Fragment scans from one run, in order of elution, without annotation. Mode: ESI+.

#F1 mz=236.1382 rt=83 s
idx,m/z,Rel. Int.
1,160.0388,1.1
2,191.0810,24.5
3,205.0966,5.9
4,218.1160,1.0
5,236.1400,100.0

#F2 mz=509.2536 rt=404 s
idx,m/z,Rel. Int.
1,508.2354,15.8
2,508.2986,1.8
3,509.2552,100.0

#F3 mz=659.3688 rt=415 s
idx,m/z,Rel. Int.
1,658.3680,25.1
2,659.3707,100.0

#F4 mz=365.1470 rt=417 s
idx,m/z,Rel. Int.
1,98.9836,19.7
2,109.0641,3.6
3,127.0149,54.4
4,155.0462,95.0
5,183.0774,100.0
6,213.1252,3.6
7,215.1052,4.9
8,217.1212,4.5
9,219.0998,5.2
10,227.1055,4.6
11,229.1211,3.7
12,231.1002,3.7
13,241.1208,4.5
14,245.1159,3.5
15,255.1372,3.6
16,257.1172,3.5
17,257.1525,4.1
18,259.0945,3.7
19,259.1317,5.5
20,269.1155,3.5
21,273.1118,4.6
22,273.1448,6.3
23,283.1324,6.6
24,287.1255,7.0
25,291.1233,3.8
26,301.1092,4.2
27,301.1415,15.5
28,305.1376,5.9
29,311.1249,5.2
30,319.1166,5.2
31,319.1525,10.3
32,329.1358,9.7
33,329.1731,4.5
34,333.1404,8.6
35,347.1111,4.9
36,347.1476,18.4

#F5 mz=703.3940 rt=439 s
idx,m/z,Rel. Int.
1,420.1077,1.4
2,553.0490,1.4
3,703.3962,100.0

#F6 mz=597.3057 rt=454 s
idx,m/z,Rel. Int.
1,166.1221,0.7
2,597.3060,100.0

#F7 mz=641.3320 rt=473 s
idx,m/z,Rel. Int.
1,122.0705,1.0
2,641.3325,100.0

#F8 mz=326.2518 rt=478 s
idx,m/z,Rel. Int.
1,70.0980,13.4
2,75.9438,10.6
3,82.0666,12.1
4,93.0702,22.8
5,137.0968,17.8
6,152.0706,26.8
7,167.8737,13.5
8,173.1337,12.0
9,177.8546,12.8
10,189.9093,12.3
11,220.0996,15.2
12,231.1015,13.8
13,245.1178,23.4
14,248.1664,12.1
15,251.2004,25.2
16,263.1285,46.0
17,266.1388,29.4
18,273.0417,13.7
19,276.1229,22.1
20,280.1582,14.5
21,284.0956,12.0
22,290.1005,13.3
23,291.1194,51.1
24,291.1587,21.9
25,294.1325,50.0
26,298.0699,100.0
27,308.1544,66.1
28,308.1879,18.0
29,308.2217,11.9
30,309.1311,56.9

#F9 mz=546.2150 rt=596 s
idx,m/z,Rel. Int.
1,63.0759,4.4
2,64.0809,5.4
3,68.0248,4.9
4,87.0440,5.4
5,89.0597,14.7
6,104.1070,5.1
7,107.1458,4.5
8,114.1152,4.9
9,133.0860,17.0
10,172.2063,4.7
11,172.8752,6.1
12,182.1541,5.4
13,193.0492,9.3
14,256.9562,5.6
15,258.2046,4.4
16,259.1322,4.8
17,265.8285,6.5
18,281.1013,9.1
19,303.1615,5.2
20,339.9503,6.0
21,362.1514,4.8
22,375.6682,4.8
23,496.5872,4.5
24,546.2200,100.0

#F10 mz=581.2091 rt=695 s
idx,m/z,Rel. Int.
1,62.0816,0.7
2,65.9733,0.8
3,77.0362,0.9
4,84.1116,0.9
5,85.9798,1.0
6,98.0237,1.0
7,193.0490,2.2
8,227.0518,16.7
9,228.0551,7.8
10,229.0563,7.3
11,273.0938,3.2
12,281.1011,3.8
13,282.1045,3.4
14,283.1059,2.2
15,300.7972,1.0
16,301.1718,1.0
17,325.1238,5.0
18,326.1289,3.4
19,327.1300,6.5
20,373.3421,1.1
21,375.1380,4.5
22,376.1448,4.3
23,377.1460,5.6
24,431.1216,2.1
25,462.5518,1.1
26,463.1193,1.3
27,464.1241,5.7
28,465.1266,17.5
29,475.1476,3.4
30,493.1533,1.9
31,519.1622,1.7
32,581.2123,100.0

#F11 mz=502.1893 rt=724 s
idx,m/z,Rel. Int.
1,143.0335,3.2
2,149.0230,3.4
3,193.0490,38.1
4,207.0647,6.1
5,293.1011,2.5
6,335.0754,3.2
7,379.1012,100.0
8,442.3057,12.0

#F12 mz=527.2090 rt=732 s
idx,m/z,Rel. Int.
1,67.0027,2.8
2,69.0698,3.3
3,89.0597,3.6
4,103.8765,2.8
5,135.0800,3.7
6,149.0235,10.0
7,159.0652,7.9
8,169.0481,2.9
9,182.1561,3.4
10,189.0546,3.2
11,193.0487,56.2
12,195.1360,2.7
13,207.0653,10.9
14,217.0849,16.7
15,227.0524,5.2
16,235.0950,5.0
17,236.1694,2.7
18,255.0858,24.1
19,261.1121,9.6
20,267.0638,3.2
21,271.2082,3.2
22,279.1214,17.0
23,280.1635,3.0
24,281.1033,6.9
25,281.7834,3.0
26,295.1178,8.8
27,323.1474,100.0
28,323.9325,3.1
29,325.9393,3.0
30,337.8919,3.2
31,339.9762,3.2
32,353.1583,3.3
33,377.1223,3.7
34,411.1263,6.8
35,516.7631,3.4
36,527.2050,64.0

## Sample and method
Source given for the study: environmental samples
MS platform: LTQ Orbitrap Elite
Study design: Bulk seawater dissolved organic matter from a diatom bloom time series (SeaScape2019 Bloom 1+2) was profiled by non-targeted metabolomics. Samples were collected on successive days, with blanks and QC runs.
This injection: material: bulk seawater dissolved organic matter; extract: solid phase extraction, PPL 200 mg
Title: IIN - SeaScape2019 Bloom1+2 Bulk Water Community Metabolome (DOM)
